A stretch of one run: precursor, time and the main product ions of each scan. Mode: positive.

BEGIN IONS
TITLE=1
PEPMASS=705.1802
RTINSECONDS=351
146.9722 12
159.8309 12
169.0572 12
171.7890 12
191.0542 12
207.0197 12
276.0019 12
280.8019 12
286.1162 12
324.0274 12
326.8466 12
333.0806 12
350.1634 12
359.1113 12
361.0660 12
363.8165 12
391.0302 12
411.0474 12
493.3463 12
493.8708 12
505.1689 12
509.1376 25
521.1372 100
527.1603 98
528.1450 12
529.2178 12
532.0991 12
532.9942 12
537.1194 77
537.3279 12
541.1004 12
543.1390 12
544.4007 12
559.0970 73
673.2189 49
705.1749 78
END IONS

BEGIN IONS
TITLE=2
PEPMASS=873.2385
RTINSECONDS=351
86.0531 9
93.1014 9
145.0126 9
207.0136 9
229.1170 9
230.7835 9
273.7976 9
327.0194 9
338.1448 9
354.9184 9
362.0174 9
376.0855 9
376.7944 9
419.2137 9
450.8304 9
475.8489 9
500.8664 9
512.8419 9
521.1212 9
521.8369 9
527.1474 17
528.1417 9
537.1227 17
543.1030 9
556.8529 9
561.5854 9
580.5532 9
581.0646 9
612.3606 9
643.3898 9
659.0909 9
689.1927 34
705.1823 51
724.1171 17
727.1570 69
873.2428 100
END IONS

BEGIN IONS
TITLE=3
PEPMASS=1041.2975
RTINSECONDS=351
192.0812 5
215.7543 5
227.2869 5
230.8604 5
257.9826 5
328.0215 5
358.8024 5
422.9772 5
466.3442 5
527.1700 5
543.1324 11
555.9247 5
559.0904 5
560.9229 5
564.4199 5
567.7569 5
597.3740 5
617.2007 5
622.7716 5
650.3455 5
668.7012 5
670.2357 5
688.1454 5
689.2186 11
696.2094 5
705.1823 16
727.1646 11
769.5777 5
818.0454 5
821.4253 5
833.4520 5
840.9747 5
857.2776 16
873.2594 16
895.2241 53
1041.3036 100
END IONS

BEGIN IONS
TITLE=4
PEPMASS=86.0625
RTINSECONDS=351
41.0406 100
42.0369 6
43.0434 6
44.0169 8
56.0524 6
69.0365 11
END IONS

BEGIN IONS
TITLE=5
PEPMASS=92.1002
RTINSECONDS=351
40.0304 7
41.0361 52
42.0433 73
44.0598 15
45.0646 100
46.0711 59
49.0599 7
72.0570 4
73.0601 33
74.0666 14
92.0994 11
END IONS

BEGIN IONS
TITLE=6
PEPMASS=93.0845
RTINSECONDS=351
42.0433 5
45.0646 12
46.0358 7
47.0743 3
48.9134 3
49.0599 100
END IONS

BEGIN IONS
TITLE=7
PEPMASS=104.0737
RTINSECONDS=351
41.0388 40
43.0194 37
44.0496 3
45.0344 100
58.0672 9
60.0806 6
68.0498 5
69.0353 29
87.0469 9
END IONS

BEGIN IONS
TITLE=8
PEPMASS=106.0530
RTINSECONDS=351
42.0351 84
43.0194 9
60.0457 100
END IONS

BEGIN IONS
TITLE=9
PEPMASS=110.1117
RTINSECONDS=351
41.0370 4
42.0433 6
45.0646 9
46.0377 15
49.0599 100
72.0534 5
73.0589 14
74.0654 6
93.0839 10
END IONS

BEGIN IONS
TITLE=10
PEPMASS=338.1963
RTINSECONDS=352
56.0514 25
70.0667 8
84.0483 100
85.0290 6
174.0401 8
175.1245 6
191.0486 47
192.0503 59
279.1421 6
320.1009 6
END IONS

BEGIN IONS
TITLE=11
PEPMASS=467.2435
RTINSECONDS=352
70.0679 14
112.0920 14
117.9838 14
168.9916 14
191.0564 14
192.0522 29
207.1251 14
208.0302 14
251.1241 14
256.1600 14
286.1641 14
304.1815 58
321.0219 14
321.1754 14
334.8326 14
336.6583 14
338.1943 14
340.2573 12
342.9457 12
344.9579 12
345.0884 12
345.7518 12
347.0675 12
348.2047 12
348.8633 12
349.6748 12
353.0045 12
354.0139 12
354.6541 12
355.1333 12
408.1609 14
414.1281 14
436.3749 14
449.2330 14
464.1168 29
467.2375 100
END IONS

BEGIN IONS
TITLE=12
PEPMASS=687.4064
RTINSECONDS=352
47.9315 8
115.8548 8
191.0525 8
210.1681 8
244.1029 8
254.1397 8
271.1904 8
351.0454 8
359.1117 8
381.0626 8
382.3284 8
429.0664 8
429.8265 8
430.1325 8
432.8825 8
440.1349 8
448.1286 8
459.2099 8
467.2435 15
500.5086 7
502.2960 7
505.2295 7
511.1857 8
513.1512 15
527.1707 8
541.0750 23
569.5137 8
571.4337 8
631.0945 8
650.0202 8
657.3682 8
669.1346 8
679.2315 8
680.1805 8
681.1998 8
687.4055 100
END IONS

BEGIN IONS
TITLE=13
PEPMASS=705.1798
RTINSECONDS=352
40.9407 12
54.0225 12
133.0432 12
145.0365 12
170.8419 12
207.0078 12
235.9017 12
323.1910 12
353.0864 23
375.0919 12
377.0623 12
432.0905 12
506.4401 12
513.1354 12
521.1443 84
524.0582 12
524.4219 12
527.1739 23
528.1553 12
528.9792 23
529.1699 12
537.1136 60
541.0978 12
541.4052 12
545.1428 12
548.3632 12
558.1378 12
559.1044 80
562.2991 12
575.1082 12
580.8926 12
591.4745 12
624.5131 12
630.9991 12
687.4238 35
705.1870 100
END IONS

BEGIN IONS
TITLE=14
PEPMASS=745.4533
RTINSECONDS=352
745.4508 100
END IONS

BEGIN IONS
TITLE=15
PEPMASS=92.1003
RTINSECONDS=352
40.0322 6
41.0379 24
42.0442 100
44.0598 17
45.0646 88
46.0711 44
54.8937 3
61.0606 3
72.0593 6
73.0601 32
73.8756 3
74.0678 17
80.8960 3
92.0981 12
END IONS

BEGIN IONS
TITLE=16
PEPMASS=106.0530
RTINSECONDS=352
42.0351 100
43.0185 9
60.0457 81
END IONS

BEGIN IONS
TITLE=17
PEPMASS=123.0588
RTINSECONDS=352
41.0280 9
42.0351 100
53.0395 9
60.0446 52
78.0360 17
80.0526 41
82.0542 6
123.0626 9
END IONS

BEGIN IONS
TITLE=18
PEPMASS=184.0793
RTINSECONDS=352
45.0325 10
56.0492 6
60.0828 8
71.0737 31
80.9744 6
83.0028 8
86.0989 70
98.9860 69
104.1109 4
111.0100 6
125.0018 100
166.0667 4
END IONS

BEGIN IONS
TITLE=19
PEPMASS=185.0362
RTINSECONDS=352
44.0505 20
55.8978 20
56.0461 20
56.9652 80
60.0795 40
67.9803 60
68.9454 20
71.0761 20
72.0796 20
80.9782 20
84.0843 20
85.9894 20
86.1002 60
87.1046 60
96.0192 40
98.0013 20
98.9902 80
102.0122 40
102.9754 40
104.1152 20
105.1430 20
124.0076 100
125.0034 80
126.0110 20
130.0355 20
135.9147 17
137.0558 17
139.9136 17
140.0949 17
141.0012 17
147.0303 17
149.9278 17
150.9828 17
151.1348 17
151.9167 17
154.1455 17
END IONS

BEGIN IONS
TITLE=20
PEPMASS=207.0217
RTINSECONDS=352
41.0370 50
42.0706 43
44.0477 43
45.9415 43
46.9683 43
47.9627 43
53.9389 50
55.9504 50
90.0141 50
99.8773 50
135.1213 43
138.0728 43
138.9776 50
139.1417 43
139.8372 43
142.9554 43
148.1195 43
149.0480 43
149.9209 43
152.1437 43
153.8751 43
155.0611 43
159.8044 50
161.0736 43
161.8308 50
162.0078 50
162.1939 43
163.1259 43
165.8983 43
168.0247 43
168.2069 43
170.1281 43
171.7855 43
193.9108 100
200.1503 50
204.0160 50
END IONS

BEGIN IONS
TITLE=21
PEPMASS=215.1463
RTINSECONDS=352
58.0683 15
59.0761 11
60.0795 19
67.0518 4
68.0510 4
69.0692 4
70.0655 38
82.9976 4
96.0508 8
98.0653 15
98.9818 4
100.0825 8
111.0425 4
112.0816 15
114.0557 4
118.0845 8
126.1451 4
128.0750 39
135.0200 4
155.0821 3
155.1889 3
155.8935 3
156.0725 15
156.8900 3
157.1031 3
157.8650 3
158.0681 3
159.9235 3
161.9828 3
162.8353 3
163.0308 4
163.8195 3
166.1826 3
187.1295 4
212.1653 4
215.1460 100
END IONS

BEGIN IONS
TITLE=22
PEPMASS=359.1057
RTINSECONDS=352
191.0466 100
END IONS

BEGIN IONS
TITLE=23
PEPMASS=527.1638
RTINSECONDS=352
191.0447 78
359.1037 100
381.0901 19
527.1578 24
END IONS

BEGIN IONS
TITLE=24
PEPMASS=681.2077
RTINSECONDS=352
177.0304 5
191.0486 28
334.0358 4
345.0910 25
359.1011 51
367.0839 5
381.0928 7
454.4849 4
513.1545 100
514.1578 4
527.1513 38
528.1779 4
535.1254 13
546.0619 4
549.1368 14
673.2416 4
681.1998 28
END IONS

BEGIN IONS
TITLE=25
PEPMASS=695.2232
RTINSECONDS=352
191.0447 5
359.1011 26
381.0846 3
527.1642 100
549.1335 11
695.2132 18
END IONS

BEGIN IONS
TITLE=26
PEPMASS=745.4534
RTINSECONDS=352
745.4508 100
END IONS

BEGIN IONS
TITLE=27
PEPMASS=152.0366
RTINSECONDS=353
56.0525 14
84.0470 100
END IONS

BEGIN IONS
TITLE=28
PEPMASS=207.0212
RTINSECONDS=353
61.0639 100
89.9475 100
119.0288 100
121.0659 100
134.0681 86
135.0577 86
136.0542 86
136.9572 86
139.9270 86
142.1619 86
143.0396 86
143.8610 100
146.1575 86
147.0798 86
149.0636 86
151.0727 86
152.0000 86
153.8910 86
161.0720 100
161.9901 86
162.8552 86
163.9150 86
164.7997 86
166.8301 86
174.8384 86
176.9800 86
178.0848 86
178.9486 100
181.0944 86
182.0394 86
184.2322 86
185.9032 86
186.0335 86
186.2061 86
186.9874 100
203.9058 100
END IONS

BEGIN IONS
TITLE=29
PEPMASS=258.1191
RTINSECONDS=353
60.0806 13
86.0977 46
98.9777 6
104.1081 100
125.0035 34
166.0704 6
184.0777 19
END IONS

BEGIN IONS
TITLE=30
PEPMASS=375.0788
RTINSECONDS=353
46.9674 4
57.0756 4
68.9035 4
70.0668 4
72.0797 4
86.1029 4
104.1110 14
112.0921 4
113.0494 4
115.0907 7
116.0728 4
125.0035 7
129.1078 7
130.0517 7
138.8668 4
141.0030 4
147.1156 4
168.9717 4
173.1311 7
175.1265 7
184.0892 4
191.0468 28
192.0719 7
201.1338 4
207.0201 100
212.0959 4
216.0955 4
227.1328 4
228.9516 4
229.9819 4
234.1610 7
244.0987 7
245.0812 4
246.1825 4
262.1579 11
286.9923 4
END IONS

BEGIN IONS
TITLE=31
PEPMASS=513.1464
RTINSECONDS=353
177.0268 65
191.0449 99
207.0221 6
331.0786 6
345.0887 100
353.0867 9
359.1014 54
367.0761 9
381.0822 6
505.1605 6
END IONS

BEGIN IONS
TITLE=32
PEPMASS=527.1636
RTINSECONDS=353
191.0449 86
359.1041 100
381.0904 13
527.1615 23
END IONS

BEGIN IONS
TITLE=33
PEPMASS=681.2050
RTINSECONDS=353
173.0349 4
177.0305 4
191.0449 22
334.0464 9
345.0965 18
352.0655 4
359.1120 35
367.0761 4
381.0876 9
466.0387 4
512.1653 4
513.1517 100
527.1583 33
535.1292 16
549.1505 4
673.2349 4
681.2040 35
END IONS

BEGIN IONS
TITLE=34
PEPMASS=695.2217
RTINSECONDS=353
191.0468 3
359.0987 20
381.0849 4
513.1454 5
527.1615 100
549.1472 15
695.2213 19
END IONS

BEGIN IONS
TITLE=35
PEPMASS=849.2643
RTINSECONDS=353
345.0861 6
359.1067 14
499.1297 6
513.1454 41
527.1615 100
549.1472 6
681.2188 26
695.2286 18
703.1812 23
717.2258 6
776.1509 6
789.4253 11
846.6797 6
849.2621 65
END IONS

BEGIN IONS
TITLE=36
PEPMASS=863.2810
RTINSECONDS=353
191.0449 4
359.1041 7
513.1326 5
527.1615 82
549.1472 4
681.2151 3
695.2213 37
696.2184 3
703.1849 3
717.1995 30
746.4572 5
789.4293 3
849.2703 5
849.4750 3
863.2729 100
END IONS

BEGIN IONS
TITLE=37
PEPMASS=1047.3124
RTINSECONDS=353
189.8172 5
251.9022 5
302.2852 5
305.3374 5
357.9864 5
358.8005 5
359.1041 10
371.0639 5
378.1332 5
383.0160 5
393.2240 5
399.6879 5
410.2822 5
448.1201 5
527.1679 71
536.6745 5
543.1500 5
546.8180 5
549.1505 10
552.0195 5
565.1091 5
695.2509 15
711.2052 47
717.1919 15
745.4707 5
746.4379 5
770.4841 5
789.2831 5
790.4088 5
799.3754 5
863.0706 5
863.2853 34
879.2644 33
901.2365 30
974.4044 10
1047.3145 100
END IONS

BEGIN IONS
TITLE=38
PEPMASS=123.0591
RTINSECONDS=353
41.0280 15
41.9159 4
42.0361 100
44.0254 4
45.0731 4
50.9170 4
51.0254 5
53.0416 10
54.9854 5
59.0232 4
63.0422 4
65.0713 4
65.9802 4
67.0346 4
70.0409 4
74.8866 4
77.0460 4
78.0323 25
80.0514 80
81.0288 5
82.0555 5
83.9144 4
84.1205 4
91.0317 4
94.0737 4
95.0563 5
96.0496 5
96.9954 4
100.9914 4
102.1401 4
102.8971 4
103.8874 4
104.0608 4
105.0452 4
106.0283 5
123.0627 10
END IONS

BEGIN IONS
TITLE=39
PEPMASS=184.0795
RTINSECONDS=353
45.0335 14
60.0850 7
71.0762 22
80.9782 4
83.0003 7
86.0990 100
98.9875 60
101.0098 4
104.1096 7
111.0056 4
125.0035 87
166.0668 6
184.0777 4
END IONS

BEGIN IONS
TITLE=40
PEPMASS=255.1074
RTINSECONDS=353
57.0342 7
80.0501 4
85.0330 4
106.0312 7
123.0596 100
END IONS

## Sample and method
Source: Homo sapiens
Mass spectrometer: ABI Sciex 6600 TripleTOF
Sample: genotype: wild type; material: breast cancer cells; strain: MCF-7; chromatography: Reversed phase; ACQUITY UPLC BEH Amide (100 x 2.1mm,1.7um)
Title: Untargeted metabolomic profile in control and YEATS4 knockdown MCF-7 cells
